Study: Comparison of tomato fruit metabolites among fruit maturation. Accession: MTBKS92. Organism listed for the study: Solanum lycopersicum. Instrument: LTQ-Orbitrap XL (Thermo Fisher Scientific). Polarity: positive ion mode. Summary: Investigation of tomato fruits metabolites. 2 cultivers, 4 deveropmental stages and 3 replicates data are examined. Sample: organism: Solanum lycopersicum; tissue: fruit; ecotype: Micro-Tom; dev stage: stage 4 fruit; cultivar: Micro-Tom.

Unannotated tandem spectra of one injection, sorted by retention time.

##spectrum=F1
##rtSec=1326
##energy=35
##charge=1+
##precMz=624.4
#m/z	height
605.9	100
606.9	51

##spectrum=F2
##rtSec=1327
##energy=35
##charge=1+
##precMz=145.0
#m/z	height
144.5	100
145.5	1

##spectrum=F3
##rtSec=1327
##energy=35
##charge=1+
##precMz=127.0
#m/z	height
118.0	100

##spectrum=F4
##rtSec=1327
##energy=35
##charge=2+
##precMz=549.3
#m/z	height
294.7	10
324.5	4
455.5	5
456.3	34
461.8	100
486.5	5
539.8	4
618.3	22
623.4	5
624.0	23
917.6	15

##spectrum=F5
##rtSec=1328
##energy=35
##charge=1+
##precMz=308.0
#m/z	height
257.1	12
268.3	8
272.3	13
289.8	100
290.7	66

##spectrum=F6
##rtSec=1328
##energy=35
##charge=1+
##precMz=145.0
#m/z	height
144.5	100

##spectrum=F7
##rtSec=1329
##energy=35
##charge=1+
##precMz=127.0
#m/z	height
126.5	100
127.5	1

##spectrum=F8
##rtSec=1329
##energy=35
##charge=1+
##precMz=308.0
#m/z	height
255.7	10
263.8	13
271.9	16
272.8	18
289.7	49
290.8	100
298.4	12

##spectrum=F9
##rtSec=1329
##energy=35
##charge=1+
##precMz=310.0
#m/z	height
213.8	12
216.0	8
264.9	20
267.0	11
292.8	100

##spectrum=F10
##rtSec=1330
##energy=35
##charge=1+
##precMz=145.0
#m/z	height
131.9	100

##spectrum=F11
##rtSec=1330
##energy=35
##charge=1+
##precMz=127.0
#m/z	height
126.5	100

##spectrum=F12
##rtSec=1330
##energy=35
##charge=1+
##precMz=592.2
#m/z	height
188.7	9
230.6	12
248.5	6
272.8	5
358.7	13
374.5	9
376.7	48
391.9	6
392.6	27
393.7	5
394.5	45
410.3	100
574.0	5
591.9	16

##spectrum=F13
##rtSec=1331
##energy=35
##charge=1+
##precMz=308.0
#m/z	height
243.8	6
266.9	11
271.7	15
279.7	9
289.7	100
298.2	15

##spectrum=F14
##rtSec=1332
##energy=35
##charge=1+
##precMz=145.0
#m/z	height
144.5	100

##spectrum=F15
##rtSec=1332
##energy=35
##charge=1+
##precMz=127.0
#m/z	height
126.5	100

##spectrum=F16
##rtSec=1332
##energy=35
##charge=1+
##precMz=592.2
#m/z	height
188.7	9
230.6	11
248.5	6
358.7	12
374.7	6
376.6	50
392.5	32
393.9	12
394.5	36
410.3	100
574.1	5
592.0	12

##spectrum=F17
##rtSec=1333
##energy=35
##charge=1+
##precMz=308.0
#m/z	height
172.8	30
264.9	12
272.7	100
277.1	14
279.8	43
288.1	7

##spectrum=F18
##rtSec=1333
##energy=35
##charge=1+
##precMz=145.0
#m/z	height
144.6	100

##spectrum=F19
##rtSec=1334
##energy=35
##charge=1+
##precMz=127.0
#m/z	height
126.6	100

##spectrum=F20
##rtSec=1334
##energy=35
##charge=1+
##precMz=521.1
#m/z	height
272.7	100
296.7	6
314.6	22
338.7	5
380.7	8
484.7	17
502.6	56

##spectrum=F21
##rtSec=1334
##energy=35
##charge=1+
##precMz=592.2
#m/z	height
188.6	11
230.7	14
248.5	6
272.8	5
358.6	13
374.1	4
374.7	9
376.6	57
391.8	5
392.5	30
394.0	17
394.6	39
409.8	23
410.4	100
574.2	5
591.9	16

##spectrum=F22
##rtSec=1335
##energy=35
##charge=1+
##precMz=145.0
#m/z	height
144.6	100

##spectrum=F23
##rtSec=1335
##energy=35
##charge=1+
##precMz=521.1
#m/z	height
272.7	100
296.7	5
314.7	20
338.6	4
380.7	7
484.6	15
502.6	51

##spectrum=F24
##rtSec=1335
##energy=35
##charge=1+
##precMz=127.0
#m/z	height
126.7	100

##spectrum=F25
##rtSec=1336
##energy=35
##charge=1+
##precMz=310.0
#m/z	height
175.0	11
232.9	5
250.8	9
251.9	11
268.1	32
275.0	6
288.9	13
292.7	100

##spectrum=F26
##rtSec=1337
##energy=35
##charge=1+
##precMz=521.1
#m/z	height
272.7	100
296.7	5
314.6	20
338.7	4
380.7	6
484.6	15
502.6	54

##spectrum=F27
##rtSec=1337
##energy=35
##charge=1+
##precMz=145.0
#m/z	height
144.7	100

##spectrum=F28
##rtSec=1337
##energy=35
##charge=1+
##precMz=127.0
#m/z	height
126.5	100
127.5	1

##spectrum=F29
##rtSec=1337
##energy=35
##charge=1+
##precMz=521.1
#m/z	height
272.7	55
273.7	82
297.8	4
314.7	9
315.7	18
339.7	4
381.6	9
485.6	21
503.6	72
521.5	100

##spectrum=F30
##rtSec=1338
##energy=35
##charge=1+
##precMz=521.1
#m/z	height
272.6	100
296.7	5
314.6	18
338.7	5
380.8	6
484.6	16
502.7	48

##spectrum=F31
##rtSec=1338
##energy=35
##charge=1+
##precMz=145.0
#m/z	height
144.6	100

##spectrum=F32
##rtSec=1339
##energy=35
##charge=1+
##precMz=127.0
#m/z	height
126.5	100

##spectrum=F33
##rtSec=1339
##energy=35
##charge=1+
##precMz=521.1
#m/z	height
272.7	55
273.7	87
297.7	5
314.6	8
315.7	20
339.8	5
381.7	8
485.6	23
503.6	72
521.5	100

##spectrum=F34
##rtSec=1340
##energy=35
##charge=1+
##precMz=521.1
#m/z	height
272.7	100
296.6	5
314.7	20
338.7	5
380.7	6
484.6	15
502.6	54

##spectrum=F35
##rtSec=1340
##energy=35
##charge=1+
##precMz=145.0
#m/z	height
144.6	100

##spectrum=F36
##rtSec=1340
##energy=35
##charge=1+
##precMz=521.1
#m/z	height
272.7	67
273.6	100
297.7	7
314.7	11
315.7	25
339.7	5
381.7	9
485.6	28
503.6	86

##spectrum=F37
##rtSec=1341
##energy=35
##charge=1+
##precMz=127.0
#m/z	height
125.0	100

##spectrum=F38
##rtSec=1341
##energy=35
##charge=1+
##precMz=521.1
#m/z	height
272.7	100
296.7	5
314.7	20
338.7	4
380.8	6
484.7	17
502.6	53

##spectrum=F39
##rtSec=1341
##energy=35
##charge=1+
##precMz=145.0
#m/z	height
144.5	100

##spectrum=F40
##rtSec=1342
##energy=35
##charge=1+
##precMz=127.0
#m/z	height
126.5	100

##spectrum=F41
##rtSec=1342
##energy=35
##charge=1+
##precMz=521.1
#m/z	height
272.7	62
273.6	100
297.7	5
314.7	10
315.7	20
381.7	7
485.7	24
503.6	82

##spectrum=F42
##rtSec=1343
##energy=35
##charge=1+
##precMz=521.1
#m/z	height
272.7	100
296.8	6
314.7	20
338.7	4
380.7	6
484.6	16
502.6	54

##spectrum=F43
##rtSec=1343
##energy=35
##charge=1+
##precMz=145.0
#m/z	height
144.6	100

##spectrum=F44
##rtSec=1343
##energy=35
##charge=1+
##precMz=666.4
#m/z	height
606.0	100
607.0	19

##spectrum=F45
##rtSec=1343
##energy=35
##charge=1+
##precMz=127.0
#m/z	height
126.5	100

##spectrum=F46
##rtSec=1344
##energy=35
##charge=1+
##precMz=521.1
#m/z	height
272.7	100
296.7	5
314.6	20
338.7	5
380.8	6
484.7	16
502.7	56

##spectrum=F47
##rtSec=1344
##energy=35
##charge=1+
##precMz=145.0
#m/z	height
113.9	100

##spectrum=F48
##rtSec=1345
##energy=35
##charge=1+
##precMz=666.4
#m/z	height
606.0	100
607.0	16

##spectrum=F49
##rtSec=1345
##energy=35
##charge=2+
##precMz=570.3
#m/z	height
294.6	14
324.5	6
455.8	5
456.4	19
503.9	13
560.8	4
665.9	100
666.9	7

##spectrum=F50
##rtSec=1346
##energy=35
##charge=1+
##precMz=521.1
#m/z	height
272.7	100
296.8	5
314.7	19
380.8	6
484.6	15
502.6	49

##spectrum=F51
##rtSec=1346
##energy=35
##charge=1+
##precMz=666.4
#m/z	height
606.0	100
607.0	18

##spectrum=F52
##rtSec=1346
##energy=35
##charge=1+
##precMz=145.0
#m/z	height
144.5	100

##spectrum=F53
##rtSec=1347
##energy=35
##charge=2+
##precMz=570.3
#m/z	height
294.5	15
324.5	5
456.4	22
480.0	6
503.9	13
665.9	100
666.9	22

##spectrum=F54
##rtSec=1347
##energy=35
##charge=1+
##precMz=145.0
#m/z	height
144.5	100

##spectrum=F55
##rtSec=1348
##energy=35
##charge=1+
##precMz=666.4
#m/z	height
605.9	100
607.0	24

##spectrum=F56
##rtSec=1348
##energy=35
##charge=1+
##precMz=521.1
#m/z	height
272.7	100
296.6	6
314.6	22
380.7	6
484.6	15
502.6	53

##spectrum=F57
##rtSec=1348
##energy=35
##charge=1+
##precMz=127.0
#m/z	height
126.6	100

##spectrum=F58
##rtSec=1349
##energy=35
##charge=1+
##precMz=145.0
#m/z	height
144.6	100

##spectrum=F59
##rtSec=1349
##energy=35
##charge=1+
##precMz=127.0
#m/z	height
126.5	100
127.5	1

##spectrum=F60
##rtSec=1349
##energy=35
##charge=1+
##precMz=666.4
#m/z	height
605.9	100
606.9	26

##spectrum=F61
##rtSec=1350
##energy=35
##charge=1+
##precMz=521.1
#m/z	height
272.6	100
296.7	6
314.7	19
338.8	5
380.8	7
484.6	17
502.6	57

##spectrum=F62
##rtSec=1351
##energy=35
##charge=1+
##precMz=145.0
#m/z	height
144.6	100

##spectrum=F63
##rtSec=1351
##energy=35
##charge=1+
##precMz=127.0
#m/z	height
126.5	100
